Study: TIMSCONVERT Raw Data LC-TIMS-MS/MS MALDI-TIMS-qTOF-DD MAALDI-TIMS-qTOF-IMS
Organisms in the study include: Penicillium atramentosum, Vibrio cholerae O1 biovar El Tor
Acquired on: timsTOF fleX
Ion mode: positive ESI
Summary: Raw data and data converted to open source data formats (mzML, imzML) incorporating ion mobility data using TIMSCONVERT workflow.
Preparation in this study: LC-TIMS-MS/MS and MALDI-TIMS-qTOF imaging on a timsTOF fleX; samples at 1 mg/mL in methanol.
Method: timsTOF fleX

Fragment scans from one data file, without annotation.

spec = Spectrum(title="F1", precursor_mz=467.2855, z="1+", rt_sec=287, m_z=np.array([326.2108,326.2137,326.2079,239.1402,326.2165,327.2133,467.2860,98.0623,239.1377,239.1426,326.2051,229.1564,327.2162,240.1480,336.1956,167.1209,229.1636,328.2146,211.1458,211.1481,425.2127,327.2105]), i=np.array([100,52,49,33,31,31,25,19,17,15,14,13,12,9,8,8,8,7,6,6,6,6]))

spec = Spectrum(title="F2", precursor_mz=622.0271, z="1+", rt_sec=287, m_z=np.array([622.0311,622.0351,622.0272,622.0233,125.9975,533.7646,545.7588,581.5573,598.7515,558.7637,587.7473,561.7635,507.7446,469.4063,523.6524,606.8175]), i=np.array([100,31,29,22,5,5,4,4,4,4,4,4,2,2,1,1]))

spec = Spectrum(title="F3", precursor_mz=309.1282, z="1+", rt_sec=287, m_z=np.array([309.1328,309.1300,250.8087,148.9029,98.9799,189.0465,188.8727,248.7831,136.0844,184.8269,131.0729,98.9767,224.9039,166.9105,227.8641,229.0392,266.9909,101.0613,264.1710,103.0553,181.0842,207.0737]), i=np.array([100,27,22,18,18,17,16,15,15,15,15,14,14,14,12,12,9,9,8,7,6,3]))

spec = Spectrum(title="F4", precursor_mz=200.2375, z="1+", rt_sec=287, m_z=np.array([200.2408,200.2363,200.2386,114.1262,116.1457,128.1459,116.1440]), i=np.array([100,39,28,8,8,6,5]))

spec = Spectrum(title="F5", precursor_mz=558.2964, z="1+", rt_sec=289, m_z=np.array([229.1564,229.1588,229.1612,229.1540,155.0824,229.1516,298.1763,302.1543,155.0843,302.1461,219.1258,155.0863,302.1681,383.2252,307.1660,558.2969,558.3006,183.0823,302.1516,543.3323,302.1571,114.0907]), i=np.array([100,74,38,37,23,21,17,14,13,11,11,10,10,10,10,9,9,8,8,8,8,8]))

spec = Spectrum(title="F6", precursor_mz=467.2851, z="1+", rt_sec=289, m_z=np.array([326.2108,326.2079,239.1402,239.1450,326.2051,326.2137,239.1426,336.1985,328.2175,158.9296,301.1663,230.1622,327.1905,245.0930,229.1588,421.2497,440.2945,327.2105,467.2826,336.1898,327.2162,467.2894]), i=np.array([100,71,52,36,31,26,22,21,20,17,14,13,13,12,12,11,11,11,11,11,10,10]))

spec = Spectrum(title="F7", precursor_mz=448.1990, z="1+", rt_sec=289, m_z=np.array([417.1827,417.1794,417.1859,448.1982,348.1125,418.1839,448.2016,418.1871,349.1186,418.1903,349.1157,419.1830,448.2050,418.1806,348.1154,349.1216,162.0305,448.1949,348.1096,416.1698,107.0493,379.1310]), i=np.array([100,45,41,41,38,31,21,18,13,13,9,9,9,9,8,8,5,5,5,5,5,5]))

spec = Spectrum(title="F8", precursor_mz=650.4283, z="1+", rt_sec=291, m_z=np.array([650.4295,436.2155,650.4376,648.4119,103.0392,650.4255,279.1380,513.3254,147.1053,648.4562,167.0575,118.9745,133.0888,235.1565,101.0629,648.4079,129.0939,631.3871,633.4099,230.1550,611.0876,648.4401]), i=np.array([100,33,33,28,21,20,19,19,18,18,17,16,15,15,15,15,14,14,13,13,13,12]))

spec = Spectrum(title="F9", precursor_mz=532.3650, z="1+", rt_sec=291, m_z=np.array([532.3708,515.3431,103.0761,199.0529,515.3467,99.0805,172.0411,532.3672,338.1165,361.1192,199.0551,205.1566,102.0934,217.1466,189.1160,130.0960,516.3373,399.2624,426.0179,459.1608,463.2162,532.3635]), i=np.array([100,75,35,34,32,32,32,32,32,31,30,30,28,28,27,26,25,25,24,24,24,24]))

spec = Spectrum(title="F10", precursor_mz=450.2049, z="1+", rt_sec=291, m_z=np.array([418.1871,419.1895,417.1794,349.1127,350.1233,419.1960,348.1125,450.2045,108.0572,350.1173,381.1430,387.1702,107.0493,334.0982,333.0967,351.1264]), i=np.array([100,12,12,10,8,8,7,5,4,3,3,3,2,2,2,2]))

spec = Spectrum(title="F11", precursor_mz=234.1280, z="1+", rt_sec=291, m_z=np.array([234.1301,142.0663,156.0817,153.0913,156.0837,157.0882,127.0552,115.0532,171.0332,101.0391,157.1001,142.0681,129.0760,191.9451,143.0739,152.0568,151.0083]), i=np.array([100,31,11,9,9,9,8,8,8,7,7,7,7,7,6,6,1]))

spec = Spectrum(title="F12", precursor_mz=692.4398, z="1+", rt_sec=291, m_z=np.array([103.0761,692.4492,103.0826,117.0535,300.1962,677.4366,692.4451,489.2888,193.1446,692.4409,462.2610,631.0695,590.1749,131.1109,133.0888,543.2366,261.1744,103.0408,134.0934,677.4243,133.0870,487.3089]), i=np.array([100,74,69,67,63,57,57,54,52,50,48,48,47,46,43,42,39,38,36,34,32,31]))

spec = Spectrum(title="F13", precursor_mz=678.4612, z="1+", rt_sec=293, m_z=np.array([678.4653,678.4694,133.0888,678.4611,235.1565,649.3217,99.0805,471.2673,117.0535,453.2373,379.2357,602.3918,229.1540,676.3348,323.2123,661.2997,661.4257,604.3986,661.4460,579.0487,531.2775,294.2002]), i=np.array([100,39,27,20,17,16,16,15,14,14,13,13,12,11,11,11,10,10,10,10,9,8]))

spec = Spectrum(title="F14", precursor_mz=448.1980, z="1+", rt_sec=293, m_z=np.array([417.1827,417.1794,448.1982,418.1871,448.2016,417.1859,418.1839,348.1096,349.1186,349.1216,348.1154,119.0262,348.1125,107.0493,386.1603,386.1635,374.1628,417.2085,118.0421,416.1730,416.1762,108.0572]), i=np.array([100,95,32,31,26,23,20,16,11,11,9,7,6,5,4,4,3,3,3,3,3,3]))

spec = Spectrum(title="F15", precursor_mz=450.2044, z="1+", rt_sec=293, m_z=np.array([418.1871,417.1827,417.1794,418.1839,448.2016,418.1903,419.1862,348.1125,349.1157,450.2045,348.1154,448.1982,448.2050,419.1895,350.1233,349.1186,348.1096,350.1203,349.1216,380.1348,107.0493,381.1399]), i=np.array([100,67,47,43,24,20,15,15,11,10,10,9,9,8,8,7,7,6,5,4,4,4]))

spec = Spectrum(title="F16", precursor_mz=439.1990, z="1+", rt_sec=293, m_z=np.array([408.1814,408.1845,408.1877,408.1782,409.1813,409.1845,163.0278,197.0736,163.0298,408.1750,409.1877,110.0259,183.0587,439.2010,418.0869,182.0509,306.1007,439.1943,95.0869,181.0906,261.0800,145.0807]), i=np.array([100,49,44,35,31,25,23,19,18,18,15,13,13,12,12,11,11,10,10,10,10,10]))

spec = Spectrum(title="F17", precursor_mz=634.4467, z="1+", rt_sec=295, m_z=np.array([634.4443,617.4088,634.4404,129.0939,131.0675,411.1816,133.0870,103.0793,617.4166,409.2804,103.0457,448.2050,129.0921,487.9893,600.1559,365.2541,359.8111,591.0812,617.4009,307.1827,541.3635,440.1785]), i=np.array([100,84,53,43,41,41,38,37,36,36,35,34,33,33,33,31,30,30,30,30,29,28]))

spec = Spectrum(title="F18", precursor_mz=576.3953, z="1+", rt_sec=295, m_z=np.array([576.3975,133.0870,559.3690,103.0777,576.3899,133.0888,576.4012,307.1577,351.2448,321.1304,337.2250,426.0049,559.1971,516.9659,421.9376,576.3937,97.0664,382.2606,101.0613,294.2165,560.3711,497.1536]), i=np.array([100,66,57,56,54,46,45,32,27,25,22,21,21,20,20,20,18,18,17,17,16,15]))

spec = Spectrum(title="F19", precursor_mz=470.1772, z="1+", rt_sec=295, m_z=np.array([439.1645,439.1678,370.0932,370.0901,439.1711,440.1685,440.1718,428.1766,439.1745,97.0306,268.1334,408.1494,370.0992,408.1367,439.1414,470.1804,370.0962,457.1786,354.2068,290.0624,339.1576,440.1785]), i=np.array([100,46,43,32,30,29,28,19,17,17,13,13,13,12,12,12,12,11,11,10,10,10]))

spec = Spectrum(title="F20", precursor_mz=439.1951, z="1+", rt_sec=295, m_z=np.array([408.1845,408.1814,409.1813,408.1877,439.2010,163.0278,409.1909,408.1782,439.1976,182.0723,339.1139,196.0655,439.1943,339.1110,409.1845,408.1941,409.2036,393.1570,337.9422,228.0836,153.0327,409.1877]), i=np.array([100,75,46,40,35,33,29,26,23,20,19,18,17,17,17,16,14,13,12,12,11,11]))

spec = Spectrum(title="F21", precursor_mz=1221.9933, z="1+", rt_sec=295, m_z=np.array([1222.0018,1221.9908,1055.3296]), i=np.array([100,60,4]))

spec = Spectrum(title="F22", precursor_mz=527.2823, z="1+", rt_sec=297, m_z=np.array([120.0837,281.1561,120.0819,527.2894,346.2134,247.1482,346.2193,247.1507,281.1508,346.2163,346.2104,121.0849,527.2821,165.0599,281.1534,120.0802,282.1559,103.0553,247.1532,120.0889,481.2891,249.1497]), i=np.array([100,65,65,55,41,37,37,33,33,29,28,28,27,25,22,22,18,16,16,16,15,14]))

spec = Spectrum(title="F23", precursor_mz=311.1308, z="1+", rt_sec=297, m_z=np.array([311.1310,311.1337,311.1282,153.0561,192.0656,192.9184,235.1274,131.0910,166.0643,196.8673,101.9513,148.8990,232.1034,128.0046,271.9820,228.8575,229.8986,110.0706,166.0684,152.9545,132.9303,186.8325]), i=np.array([100,97,33,4,4,3,3,3,3,3,3,3,3,3,3,3,3,2,2,2,2,2]))

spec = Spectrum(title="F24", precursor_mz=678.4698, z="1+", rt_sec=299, m_z=np.array([678.4653,678.4694,678.4611,103.0761,133.0870,582.0719,662.4095,133.0943,191.1294,661.4420,603.4084,280.1871,527.3474,662.4421,395.2718,515.3431,659.3140,633.0122,661.8891,279.1961,96.0524,661.4582]), i=np.array([100,40,31,24,16,13,12,11,11,11,10,10,10,9,8,7,4,4,4,3,2,2]))

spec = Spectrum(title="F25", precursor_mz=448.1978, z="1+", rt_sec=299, m_z=np.array([417.1827,448.2016,417.1794,418.1871,448.1982,418.1839,417.1859,348.1125,349.1186,349.1216,348.1096,416.1762,349.1157,348.1154,108.0572,386.1665,379.1310,162.0325,380.1379,417.2085]), i=np.array([100,25,22,20,16,15,14,11,7,4,4,4,3,2,2,2,2,2,2,2]))

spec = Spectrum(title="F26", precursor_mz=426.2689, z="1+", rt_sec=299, m_z=np.array([215.1301,391.2324,391.2355,125.0980,391.2449,391.2293,216.1465,107.0869,99.0475,112.9945,97.1022,216.1325,304.1849,408.1654,351.0671,397.1150,366.9140,426.2659,409.2484,310.1255,107.0886,101.0963]), i=np.array([100,69,50,47,46,44,36,33,32,30,30,28,28,27,26,26,26,26,24,23,23,23]))

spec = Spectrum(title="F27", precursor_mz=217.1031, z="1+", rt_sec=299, m_z=np.array([217.1070,217.1047,138.9624,155.0725,116.9338,183.8871,176.9633,115.0566,134.9438,132.9503,199.0395,134.9457,138.9530,175.9746,163.9269,138.9549,111.0477,158.9057]), i=np.array([100,36,9,8,8,8,8,8,7,7,6,6,6,6,5,5,3,1]))

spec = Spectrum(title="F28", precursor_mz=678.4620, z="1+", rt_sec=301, m_z=np.array([678.4694,678.4611,133.0870,678.4653,678.4529,149.1054,678.4570,104.0781,105.0914,133.0834,117.0945,205.1453,351.2359,104.0426,531.3103,643.2875,661.4216,661.4501,662.4543,550.2052,614.9885,147.1034]), i=np.array([100,85,39,33,26,25,24,24,22,20,19,19,18,17,17,16,15,15,15,14,14,14]))

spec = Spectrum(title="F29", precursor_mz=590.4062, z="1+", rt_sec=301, m_z=np.array([590.4130,573.3853,590.4014,573.3966,103.0392,574.3922,147.1034,105.0914,573.3928,516.3481,103.0793,133.0870,573.3739,101.0629,352.2495,486.2977,117.0569,296.2230,515.3503,191.1316,493.2362,553.3641]), i=np.array([100,75,53,51,47,47,43,42,41,38,38,34,33,31,30,28,27,27,27,25,25,25]))

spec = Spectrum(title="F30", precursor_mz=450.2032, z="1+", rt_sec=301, m_z=np.array([418.1871,417.1827,419.1927,419.1862,450.2078,349.1157,350.1203,348.1096,350.1292,386.1603,349.1098,107.0493,332.0938,448.2050,111.0560,417.1924,381.1368,155.0647,108.0572,387.1640,246.1183,181.0970]), i=np.array([100,14,10,10,10,9,6,5,4,4,3,3,3,3,2,2,2,2,2,2,2,2]))

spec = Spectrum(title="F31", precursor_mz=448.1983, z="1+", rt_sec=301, m_z=np.array([417.1827,448.1982,448.2050,417.1859,417.1794,448.1916,417.1891,417.1924,214.1230,416.1698,289.0782,418.1871,259.0972,418.1839,205.0525,277.1140,214.0744,187.0853,204.0536,349.1245,349.1216,289.0701]), i=np.array([100,60,50,44,43,39,34,30,30,29,29,26,25,25,24,24,22,22,21,21,20,19]))

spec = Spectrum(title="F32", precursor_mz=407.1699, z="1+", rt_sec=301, m_z=np.array([376.1553,376.1584,377.1613,376.1523,376.1615,377.1552,377.1644,197.1180,345.1322,274.1023,123.0211,405.2017,138.0325,223.1205,323.0731,407.1731,342.8841,307.0830,137.0391,249.0574,245.0856,345.1381]), i=np.array([100,43,22,18,14,9,8,5,5,5,5,5,5,5,5,5,5,5,4,4,4,4]))

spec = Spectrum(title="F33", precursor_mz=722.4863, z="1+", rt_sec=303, m_z=np.array([722.4836,722.4922,103.0777,706.4624,133.0870,307.1522,177.1168,131.0783,616.0431,131.1055,101.0645,405.0649,101.0025,687.4143,338.8230]), i=np.array([100,97,48,43,38,29,27,27,25,22,21,12,9,9,4]))

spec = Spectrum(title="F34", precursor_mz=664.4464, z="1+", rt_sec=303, m_z=np.array([664.4529,177.1168,664.4447,448.1782,664.4366,235.1565,129.0921,101.0645,622.0706,133.0888,566.1279,103.0745,647.4184,513.3111,647.4265,545.3491,104.0813,648.4361,131.1091,134.0952,439.2937,597.3911]), i=np.array([100,16,16,15,14,11,11,10,10,10,10,10,9,9,9,9,8,8,8,8,8,8]))

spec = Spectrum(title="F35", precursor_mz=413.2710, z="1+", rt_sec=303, m_z=np.array([413.2671,413.2735,413.2703,115.9635,301.1389,371.1945,302.1488,115.0142]), i=np.array([100,50,36,24,20,20,12,3]))

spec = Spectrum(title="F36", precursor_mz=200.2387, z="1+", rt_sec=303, m_z=np.array([200.2408,200.2363,116.1423,116.1457]), i=np.array([100,20,18,11]))

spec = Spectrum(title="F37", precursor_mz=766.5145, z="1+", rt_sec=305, m_z=np.array([766.5155,766.5112,766.5243,766.5068,133.0870,147.1053,766.5199,103.0761,131.1073,235.1589,749.4869,145.0883,147.1034,750.4953,133.0888,103.0793,540.2903,101.1042,749.4999,606.2454,619.0394,708.3705]), i=np.array([100,99,98,40,38,31,28,24,23,19,18,17,17,16,15,14,14,12,11,9,8,7]))

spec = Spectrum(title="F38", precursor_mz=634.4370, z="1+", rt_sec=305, m_z=np.array([634.4324,634.4364,133.0888,133.0870,535.5880,177.1105,617.4166,617.4127,229.1612,133.0834,235.1541,601.0428,117.0586,307.2159,618.2533,381.2479,103.0777,618.3672,632.4240,587.1192,616.2941,632.3961]), i=np.array([100,77,43,40,33,29,26,25,25,25,24,23,23,23,22,21,20,19,19,18,18,17]))

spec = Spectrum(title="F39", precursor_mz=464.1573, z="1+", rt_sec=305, m_z=np.array([365.0759,433.1449,433.1383,433.1416,365.0789,365.0729,417.1794,336.0826,366.0821,336.0739,365.0820,433.1482,434.1486,417.1827,336.0768,223.0757,294.0647,350.0671,143.0625,231.0814,138.0288,277.0482]), i=np.array([100,43,37,35,32,32,29,27,27,26,24,23,23,21,20,20,18,17,16,16,15,15]))

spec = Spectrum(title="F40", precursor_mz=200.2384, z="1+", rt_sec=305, m_z=np.array([200.2408,200.2363,200.2386,116.1440,116.0912]), i=np.array([100,59,42,24,14]))

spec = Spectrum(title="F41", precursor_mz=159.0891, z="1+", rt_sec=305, m_z=np.array([115.0549,115.0583,115.0566,159.0930,143.0757,103.0569,103.0537,143.0663,141.0603,105.0444,141.0641,115.0532,103.0601,130.0689,142.0681,114.0485,130.0653,103.0553,143.0776,130.0707,130.0671,143.0795]), i=np.array([100,88,61,44,34,33,32,29,28,26,25,24,23,22,22,22,22,20,20,17,16,16]))

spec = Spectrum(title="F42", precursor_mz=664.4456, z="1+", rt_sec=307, m_z=np.array([664.4529,664.4447,133.0888,664.4406,664.4488,115.0786,387.2386,226.9657,101.0645,381.2170,662.4665,512.3592,648.2831,323.2066,662.4218,662.4340,571.3626,117.0586,588.1765,641.8375,135.0926,367.1956]), i=np.array([100,65,42,34,33,28,28,24,23,20,18,17,16,15,15,15,15,12,12,11,11,3]))

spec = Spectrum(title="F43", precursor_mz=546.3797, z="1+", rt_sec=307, m_z=np.array([546.3865,529.3597,529.3561,395.2309,103.0761,101.0597,263.1882,529.1780,462.9986,479.1767,509.9726,530.3637,143.0909,113.0617,283.1310,177.1147,313.7622,311.2034,406.0801,229.1612,448.1982,177.1168]), i=np.array([100,75,59,54,42,41,38,36,34,32,32,32,31,31,31,30,29,27,27,26,24,23]))

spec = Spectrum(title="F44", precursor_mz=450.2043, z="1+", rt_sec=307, m_z=np.array([418.1839,418.1871,349.1127,350.1233,419.1927,419.1862,417.1794,419.1895,450.2078,417.1827,349.1157,417.1859,417.1730,420.1931,419.1960,349.1216,350.1262,107.0493,348.1096,350.1173,417.1762,306.1035]), i=np.array([100,16,10,9,9,8,7,6,5,5,5,5,5,4,4,4,4,4,4,3,3,3]))

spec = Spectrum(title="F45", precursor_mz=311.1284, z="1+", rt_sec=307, m_z=np.array([311.1310,98.9893,311.1282,228.8575,241.0746,186.8325,212.9407,148.8990,229.8531,257.1879,242.0939,244.0600,229.8578,119.0228,250.8087,287.0398,253.0787,184.8763,288.8391,186.8368,175.0116,163.1125]), i=np.array([100,43,37,24,24,22,21,20,19,17,17,16,15,15,15,15,15,14,14,14,14,13]))

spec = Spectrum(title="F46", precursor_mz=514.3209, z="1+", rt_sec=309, m_z=np.array([479.2908,479.2874,215.1277,215.1301,97.1022,514.3248,514.3284,125.0980,497.3016,215.1254,479.2839,480.2877,497.2945,97.1007,499.3511,497.2981,514.3141,216.1418,97.1038,303.1853,479.2735,119.0797]), i=np.array([100,74,72,68,58,48,40,39,38,29,29,28,23,21,19,19,19,17,17,16,16,15]))

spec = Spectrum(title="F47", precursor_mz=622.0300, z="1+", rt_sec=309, m_z=np.array([622.0311,622.0391,622.0272,622.0351,622.0233,227.9261,290.9377,515.5764,562.7490,561.7224,567.7120,545.6997,562.6628,567.7195,470.6671,537.5683,569.7131,520.6661,562.6253,541.7753,553.7731,503.6863]), i=np.array([100,64,60,41,38,10,9,7,7,7,7,6,5,5,5,5,4,4,4,3,3,1]))

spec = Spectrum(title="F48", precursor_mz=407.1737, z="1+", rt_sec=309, m_z=np.array([376.1584,376.1553,376.1523,376.1492,238.0637,377.1644,182.0744,182.0765,377.1613,407.1763,376.1921,212.1136,287.1308,165.0233,375.1507,347.1343,377.1582,345.1322,240.8882,307.0913,325.8085,210.0679]), i=np.array([100,79,39,37,21,20,16,15,14,13,12,12,12,12,11,11,11,11,10,10,10,10]))

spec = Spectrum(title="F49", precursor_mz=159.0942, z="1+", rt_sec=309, m_z=np.array([115.0566,159.0930,115.0532,116.0622,157.0763,126.0437,143.0776,132.0681,107.0722,143.0625,117.0586,130.0635,130.0671,131.0729,142.0681,141.0603,118.0661,95.0529,102.0487,118.0524]), i=np.array([100,64,41,22,22,20,18,17,17,16,16,16,15,15,15,14,13,13,13,9]))

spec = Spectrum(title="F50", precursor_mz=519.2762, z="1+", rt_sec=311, m_z=np.array([519.2788,519.2752,374.7682,401.0580,478.0116,376.0726,422.8242,177.1126,360.7650,436.7801,459.7197,280.8223,503.3033,345.8195,382.1803,282.0577,435.7833,396.7183]), i=np.array([100,81,42,35,34,32,31,29,27,26,26,25,25,21,20,19,17,14]))

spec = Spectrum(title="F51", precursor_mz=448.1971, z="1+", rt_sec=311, m_z=np.array([417.1827,417.1859,348.1125,448.2016,417.1794,448.1982,348.1096,417.1762,418.1871,107.0493,417.1730,229.1421,110.0375,418.1806,349.1393,348.1066,418.1742,418.1968,200.0664,134.0385,277.1114,134.0403]), i=np.array([100,87,41,39,34,34,29,26,26,23,23,22,18,17,16,16,15,14,13,12,12,12]))

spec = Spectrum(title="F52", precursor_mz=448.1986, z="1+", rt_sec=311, m_z=np.array([417.1827,417.1794,448.2016,448.2050,184.1122,417.1762,119.0521,161.0484,349.1127,418.1871,301.1553,349.1157,108.0342,108.0556,350.1144,111.0560,349.1216,448.1949,194.0769,274.0945,417.1698,418.1935]), i=np.array([100,55,39,34,31,29,27,25,25,24,23,23,22,21,21,20,20,20,19,18,17,16]))

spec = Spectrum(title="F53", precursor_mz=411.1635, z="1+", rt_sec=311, m_z=np.array([295.0601,294.0565,266.0570,266.0596,380.1471,295.0628,381.1522,380.1533,266.0544,294.0538,411.1624,294.0511,294.0593,411.1688,380.1595,381.1553,362.1169,266.0621,171.0580,380.1440,380.1502,296.0625]), i=np.array([100,59,57,43,42,38,37,36,35,35,33,33,33,31,30,29,28,26,24,24,24,23]))

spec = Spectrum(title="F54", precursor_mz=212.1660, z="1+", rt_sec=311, m_z=np.array([149.1363,184.1744,107.0853,152.0646,212.1689,96.0818,100.0756,149.1344,193.0897,114.0958,111.0810,120.0837,111.0826,194.1562,104.0507,177.0559,107.0869,121.1023,166.1621,149.0977,195.1505,143.1646]), i=np.array([100,53,45,42,42,41,41,41,38,37,36,36,33,33,31,31,30,29,29,28,28,27]))

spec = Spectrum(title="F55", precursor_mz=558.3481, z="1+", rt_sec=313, m_z=np.array([558.3491,215.1301,523.3162,146.0187,133.0870,523.3053,97.1022,543.3250,524.2565,524.3216,541.3193,541.3267,391.2355,422.0610,518.1595,369.2485,525.2773,542.3383,347.2138,153.0913,526.5820]), i=np.array([100,94,40,39,36,36,33,33,31,29,26,26,21,21,21,19,18,18,17,13,6]))

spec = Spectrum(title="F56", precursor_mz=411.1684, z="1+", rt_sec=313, m_z=np.array([294.0565,380.1533,380.1471,266.0570,295.0546,362.1199,362.1169,266.0596,295.0655,381.1491,211.0746,380.1564,294.0538,295.0601,211.0769,139.0052,380.1502,239.0693,293.0439,299.1212,238.0637,295.0628]), i=np.array([100,82,77,58,50,49,43,42,38,38,37,36,35,35,30,30,28,28,27,27,25,25]))

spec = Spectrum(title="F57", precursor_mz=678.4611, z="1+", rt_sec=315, m_z=np.array([678.4611,678.4653,678.4694,189.1139,133.0888,337.1844,562.1269,133.0907,117.0928,657.0558,581.1458,107.0689,480.9702,103.0777,676.4128,661.4582,628.0719,598.1716,616.9102,133.0870,642.3780,662.0802]), i=np.array([100,31,26,17,15,14,13,13,13,12,12,10,10,10,10,10,10,10,9,8,8,8]))

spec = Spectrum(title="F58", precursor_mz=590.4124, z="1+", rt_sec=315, m_z=np.array([590.4168,590.4130,573.3890,195.0953,220.0672,177.1126,250.1359,325.2297,230.1598,101.0581,456.2769,188.9205,573.3853,552.1418,103.0777,97.0649,429.1189,395.2592,590.4207,351.2419,541.3303,412.7725]), i=np.array([100,60,50,45,39,38,38,35,34,32,31,30,29,27,26,26,25,23,23,22,21,20]))

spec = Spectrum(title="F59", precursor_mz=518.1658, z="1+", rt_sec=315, m_z=np.array([487.1449,487.1589,418.0804,488.1569,487.1310,518.1703,489.1595,403.0573,488.1639,237.1259,360.1919,419.0859,456.1251,483.2325,420.0927,402.1695,130.0906,402.0555,418.1128,437.1236,319.0834,387.1951]), i=np.array([100,45,39,31,22,21,19,17,15,13,12,12,11,11,10,9,9,9,9,9,9,8]))

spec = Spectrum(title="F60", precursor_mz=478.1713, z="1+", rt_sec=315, m_z=np.array([379.0911,447.1584,379.0941,378.0856,447.1484,378.0795,378.0918,380.0978,379.0880,447.1617,171.0580,447.1517,378.0887,380.0917,378.0826,478.1706,138.0325,351.0938,410.1120,447.1684,173.0998,214.0767]), i=np.array([100,56,47,34,34,29,28,28,24,21,19,19,16,16,16,14,11,11,11,11,10,10]))

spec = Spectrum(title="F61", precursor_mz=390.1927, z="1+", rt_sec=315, m_z=np.array([390.1985,390.1954,322.1336,322.1308,322.1393,390.1922,165.0781,109.0632,193.0743,109.0649,184.1186,192.0721,323.1299,137.0835,165.0842,193.0721,108.0556,131.0711,198.1354,151.1132,148.0518,107.0460]), i=np.array([100,73,31,29,19,19,16,13,13,12,11,11,11,11,11,11,10,10,10,10,9,9]))

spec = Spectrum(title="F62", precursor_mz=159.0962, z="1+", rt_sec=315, m_z=np.array([115.0549,130.0689,130.0671,159.0930,159.0950,115.0566,159.0970,132.0826,116.0520,143.0739,130.0653,143.0776,140.0505,104.0475,157.0744,102.0487,114.0519,128.0618,116.0503,143.0757,141.0547,130.0707]), i=np.array([100,49,42,39,35,31,28,22,18,17,16,16,16,15,15,14,14,14,13,13,12,12]))

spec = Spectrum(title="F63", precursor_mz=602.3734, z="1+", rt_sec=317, m_z=np.array([602.3724,602.3763,602.3801,567.3356,585.3439,215.1301,215.1277,97.1022,567.3431,587.3987,602.3685,133.0888,567.3469,585.3477,107.0853,309.1912,585.3591,126.0987,107.0837,341.2065,101.0597,103.0777]), i=np.array([100,70,46,32,32,24,24,23,22,18,18,16,15,15,14,13,13,12,12,12,11,11]))
